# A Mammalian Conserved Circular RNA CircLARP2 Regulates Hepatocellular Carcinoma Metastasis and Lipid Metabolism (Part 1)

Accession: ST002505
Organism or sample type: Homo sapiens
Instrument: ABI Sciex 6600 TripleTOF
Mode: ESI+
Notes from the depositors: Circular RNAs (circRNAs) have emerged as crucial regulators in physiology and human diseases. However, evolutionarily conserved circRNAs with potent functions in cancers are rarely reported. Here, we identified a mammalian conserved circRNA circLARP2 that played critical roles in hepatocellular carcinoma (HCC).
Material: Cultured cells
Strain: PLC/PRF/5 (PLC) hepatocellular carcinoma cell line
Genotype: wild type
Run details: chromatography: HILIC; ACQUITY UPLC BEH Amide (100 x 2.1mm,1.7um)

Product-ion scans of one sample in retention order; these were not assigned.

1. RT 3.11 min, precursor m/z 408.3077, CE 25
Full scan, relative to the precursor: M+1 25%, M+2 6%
80.948 13
81.019 68
94.027 24
150.089 12
152.070 10
164.104 11
178.120 11
206.151 12
221.174 24
236.162 14
248.162 9
250.177 100
266.172 28
367.234 27

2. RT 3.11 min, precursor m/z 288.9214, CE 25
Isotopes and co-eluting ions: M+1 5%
90.977 100
220.934 60

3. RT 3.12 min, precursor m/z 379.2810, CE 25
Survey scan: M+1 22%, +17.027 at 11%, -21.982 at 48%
80.948 1
90.977 6
106.951 2
107.966 1
198.042 1
213.963 4
252.871 2
278.924 2
310.852 1
328.863 3
337.974 4
344.349 1
377.442 1
379.281 100

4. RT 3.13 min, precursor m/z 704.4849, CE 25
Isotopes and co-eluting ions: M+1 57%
184.073 100
704.484 9

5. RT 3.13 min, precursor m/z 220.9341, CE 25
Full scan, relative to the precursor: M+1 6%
90.977 100

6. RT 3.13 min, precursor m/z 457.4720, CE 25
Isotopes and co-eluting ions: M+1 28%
228.232 100
256.263 99
457.472 43

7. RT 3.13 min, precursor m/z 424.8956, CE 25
90.977 52
95.086 4
161.029 8
220.934 100
240.232 4
288.921 71
288.958 4

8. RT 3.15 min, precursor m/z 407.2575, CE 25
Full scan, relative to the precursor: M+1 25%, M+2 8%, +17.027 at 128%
90.977 6
149.023 24
167.034 5
249.164 5
266.172 7
267.176 10
320.225 10
338.236 34
366.231 100
407.253 4

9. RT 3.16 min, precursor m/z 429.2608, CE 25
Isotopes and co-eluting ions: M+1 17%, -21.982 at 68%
80.948 6
90.977 12
169.119 3
189.014 3
214.210 4
220.934 7
288.922 4
301.141 8
317.135 7
321.316 3
338.341 10
359.030 9
387.843 3
429.260 100

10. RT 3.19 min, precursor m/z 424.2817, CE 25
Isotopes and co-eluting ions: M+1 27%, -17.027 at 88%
80.948 6
90.977 67
96.922 4
96.993 10
149.023 13
167.033 4
220.934 100
239.148 5
288.921 71
304.261 9
383.220 7

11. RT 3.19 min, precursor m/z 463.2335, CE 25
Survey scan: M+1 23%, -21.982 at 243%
80.948 12
90.977 23
97.026 8
128.953 11
198.989 59
214.164 13
326.895 9
363.789 14
366.923 13
381.797 22
389.197 100
417.229 8
430.223 12
463.231 71

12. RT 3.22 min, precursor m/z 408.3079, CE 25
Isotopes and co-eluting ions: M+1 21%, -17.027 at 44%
80.948 100
81.019 60
90.977 71
94.026 19
149.023 19
152.070 58
220.933 20
221.175 20
250.177 75
266.171 23
282.905 19
340.863 20
367.234 64
408.313 17

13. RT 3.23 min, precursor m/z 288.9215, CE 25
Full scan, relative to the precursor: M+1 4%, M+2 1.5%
90.977 100
220.934 57

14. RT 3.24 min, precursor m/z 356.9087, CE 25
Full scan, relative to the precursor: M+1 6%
90.977 62
158.964 4
220.934 100
288.921 47
339.344 32

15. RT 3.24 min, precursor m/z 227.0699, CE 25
84.960 21
90.977 100
125.986 11
143.996 17
158.964 17
163.027 5
210.184 4

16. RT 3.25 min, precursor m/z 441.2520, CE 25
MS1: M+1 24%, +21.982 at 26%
90.977 9
220.933 7
288.921 4
321.210 62
339.220 100
362.236 14
381.268 6
385.228 5
395.246 31

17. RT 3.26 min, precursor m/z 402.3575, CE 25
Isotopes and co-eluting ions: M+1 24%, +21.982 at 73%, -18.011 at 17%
90.977 12
136.096 8
220.934 10
299.260 8
310.310 100
334.913 5
385.260 5

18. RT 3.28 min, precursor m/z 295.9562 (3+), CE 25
80.948 9
90.977 100
228.037 6
278.219 11
279.231 7

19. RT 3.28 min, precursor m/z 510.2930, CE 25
104.107 100
167.979 32
184.073 10
449.240 61
510.292 77

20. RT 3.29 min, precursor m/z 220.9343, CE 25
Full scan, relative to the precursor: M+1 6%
90.977 100

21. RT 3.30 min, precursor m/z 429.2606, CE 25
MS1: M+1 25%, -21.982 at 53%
80.948 6
90.977 20
164.919 3
167.055 4
220.934 12
288.919 4
292.911 3
301.140 10
317.134 9
321.315 4
338.340 15
359.028 20
387.842 7
429.257 100

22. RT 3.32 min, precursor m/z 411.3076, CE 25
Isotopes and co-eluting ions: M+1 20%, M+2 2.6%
80.948 1
81.070 1
82.945 1
85.101 1
90.977 2
95.086 1
109.101 1
155.142 1
183.173 1
220.933 1
411.307 100

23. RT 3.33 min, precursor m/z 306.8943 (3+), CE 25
90.977 100
158.964 8
216.899 9
238.907 19
260.887 7
289.178 5

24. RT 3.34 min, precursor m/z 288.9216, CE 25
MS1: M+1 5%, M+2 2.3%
90.977 100
220.934 58

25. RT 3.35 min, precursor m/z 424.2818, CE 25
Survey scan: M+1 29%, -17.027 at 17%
80.948 7
90.977 71
96.993 11
149.023 9
167.034 5
220.934 100
237.150 6
288.921 67
356.849 5

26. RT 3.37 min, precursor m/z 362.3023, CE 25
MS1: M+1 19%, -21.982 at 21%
90.977 9
158.964 9
164.920 10
213.969 2
226.950 3
244.901 3
253.864 3
266.891 4
271.875 2
294.878 13
298.934 2
316.867 3
327.251 4
362.300 100

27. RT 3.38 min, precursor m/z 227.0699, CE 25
84.960 23
90.977 100
125.986 12
143.997 20
158.964 18
163.027 6
210.185 23

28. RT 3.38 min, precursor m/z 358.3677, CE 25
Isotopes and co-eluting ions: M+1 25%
80.948 1
90.977 4
161.017 1
168.963 1
170.958 1
216.760 1
220.935 2
221.936 1
289.924 1
298.878 4
330.894 1
339.902 1
340.354 1
358.367 100

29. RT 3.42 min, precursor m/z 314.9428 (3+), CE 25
90.977 11
139.111 11
185.116 8
203.127 57
224.920 11
232.890 15
246.944 8
250.901 69
259.189 36
268.911 100
273.917 13
280.234 16
291.928 14
298.245 15

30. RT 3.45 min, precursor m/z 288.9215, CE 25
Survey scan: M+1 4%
90.977 100
220.934 60

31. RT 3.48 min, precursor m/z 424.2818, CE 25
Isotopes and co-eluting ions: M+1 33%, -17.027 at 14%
80.948 8
89.060 5
90.977 75
96.993 7
133.086 4
149.023 7
220.934 100
239.148 4
266.151 4
288.921 70
356.847 5

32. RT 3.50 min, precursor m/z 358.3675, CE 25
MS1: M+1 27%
80.948 1
90.977 5
116.053 1
161.018 1
164.919 1
168.963 1
220.934 3
221.938 1
222.938 1
290.976 1
298.878 3
339.674 1
340.355 1
358.367 100

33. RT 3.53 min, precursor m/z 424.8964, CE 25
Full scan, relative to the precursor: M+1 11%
80.948 5
90.977 54
220.934 100
288.921 70
356.848 5

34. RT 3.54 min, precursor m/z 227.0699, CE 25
84.960 21
90.977 100
125.986 10
143.996 16
158.964 18
163.028 5

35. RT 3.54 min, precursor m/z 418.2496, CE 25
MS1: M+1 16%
90.977 34
220.934 19
250.063 6
282.904 30
288.921 6
300.915 9
306.125 35
350.892 22
362.187 100
372.256 6
390.269 4
418.253 15

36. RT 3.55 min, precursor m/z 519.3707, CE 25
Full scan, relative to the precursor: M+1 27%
90.977 9
299.060 9
362.187 83
418.250 100
474.313 77

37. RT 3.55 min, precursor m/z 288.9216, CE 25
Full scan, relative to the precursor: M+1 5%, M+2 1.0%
90.977 100
220.934 59

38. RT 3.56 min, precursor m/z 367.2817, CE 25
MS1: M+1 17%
80.948 5
82.945 2
90.977 5
95.086 1
107.967 3
216.100 1
236.927 1
276.272 1
298.862 1
298.934 2
325.875 2
339.237 2
344.975 4
367.282 100

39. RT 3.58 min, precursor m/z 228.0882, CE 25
81.070 16
83.086 21
90.977 33
95.086 38
97.102 26
109.101 36
111.081 16
133.101 17
151.148 15
163.965 53
168.964 22
175.148 100
193.158 74
211.168 25

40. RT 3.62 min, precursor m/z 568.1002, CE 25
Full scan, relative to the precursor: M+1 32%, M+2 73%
80.948 4
90.977 11
116.052 4
172.114 12
184.074 5
220.934 4
225.138 23
227.063 36
269.110 3
278.893 3
282.904 4
350.893 5
365.021 3
568.099 100

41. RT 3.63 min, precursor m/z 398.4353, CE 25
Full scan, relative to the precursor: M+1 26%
80.948 1
90.977 2
262.922 1
398.435 100

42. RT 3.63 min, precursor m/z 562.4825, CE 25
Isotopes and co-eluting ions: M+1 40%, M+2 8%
80.948 2
88.112 1
90.977 2
213.845 3
219.174 9
220.934 2
278.894 2
284.294 32
288.922 2
305.210 2
330.843 4
562.482 100

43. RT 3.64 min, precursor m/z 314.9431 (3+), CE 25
90.977 13
139.112 12
185.117 7
203.127 61
224.921 9
232.890 14
250.900 75
259.190 37
268.911 100
273.916 15
280.234 14
286.922 8
291.927 16
298.246 15

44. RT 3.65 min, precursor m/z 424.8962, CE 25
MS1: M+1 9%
80.948 5
90.977 58
220.934 100
288.921 82
356.850 6

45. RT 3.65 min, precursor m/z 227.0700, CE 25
84.960 22
90.977 100
125.986 11
143.997 17
158.964 17
163.027 6

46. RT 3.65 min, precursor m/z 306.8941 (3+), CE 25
90.977 100
158.964 9
216.899 9
238.907 19
260.889 8
289.179 4

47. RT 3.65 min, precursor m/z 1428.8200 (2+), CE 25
86.097 5
90.977 5
147.077 9
215.932 6
226.951 5
244.129 100
245.132 13
651.343 5
710.164 5
765.433 6
1154.896 6
1415.173 5
1422.680 5
2595.734 6

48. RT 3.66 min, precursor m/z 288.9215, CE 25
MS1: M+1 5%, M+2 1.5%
90.977 100
220.934 59

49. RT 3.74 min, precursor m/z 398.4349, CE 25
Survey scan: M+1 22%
80.948 1
90.977 2
262.922 1
398.434 100

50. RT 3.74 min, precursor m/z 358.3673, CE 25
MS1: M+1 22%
80.948 2
90.977 5
106.086 1
116.053 1
161.018 1
168.963 1
220.934 3
221.938 1
298.877 4
298.915 1
316.889 1
330.897 1
340.354 1
358.367 100

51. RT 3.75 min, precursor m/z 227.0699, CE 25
84.960 23
90.977 100
102.971 4
125.986 12
143.997 20
158.964 17
163.027 6
167.012 5

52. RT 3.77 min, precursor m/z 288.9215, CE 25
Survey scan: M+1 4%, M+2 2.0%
90.977 100
220.934 58

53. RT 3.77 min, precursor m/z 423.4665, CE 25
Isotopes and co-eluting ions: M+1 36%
90.977 2
423.466 100

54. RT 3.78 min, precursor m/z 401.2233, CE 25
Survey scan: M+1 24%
80.948 2
82.945 1
90.977 3
135.002 1
214.079 2
289.098 4
345.161 29
401.223 100

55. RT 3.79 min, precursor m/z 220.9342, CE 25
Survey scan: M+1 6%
90.977 100

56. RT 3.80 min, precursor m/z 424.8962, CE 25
90.977 57
95.086 4
133.101 8
164.921 4
220.934 100
288.921 71
356.849 12
374.859 7

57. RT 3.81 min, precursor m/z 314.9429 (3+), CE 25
90.977 14
139.111 13
164.920 12
185.117 7
203.128 61
224.920 9
232.890 12
250.900 73
259.190 37
268.911 100
273.917 11
280.234 11
291.927 13
298.246 17

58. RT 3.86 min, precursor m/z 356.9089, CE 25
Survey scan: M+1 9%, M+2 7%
90.977 62
158.964 4
220.934 100
288.921 47

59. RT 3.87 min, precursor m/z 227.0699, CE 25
84.960 22
90.977 100
125.986 11
143.996 16
158.964 17
163.027 5

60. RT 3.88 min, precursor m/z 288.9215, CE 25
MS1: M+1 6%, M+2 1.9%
90.977 100
220.934 59
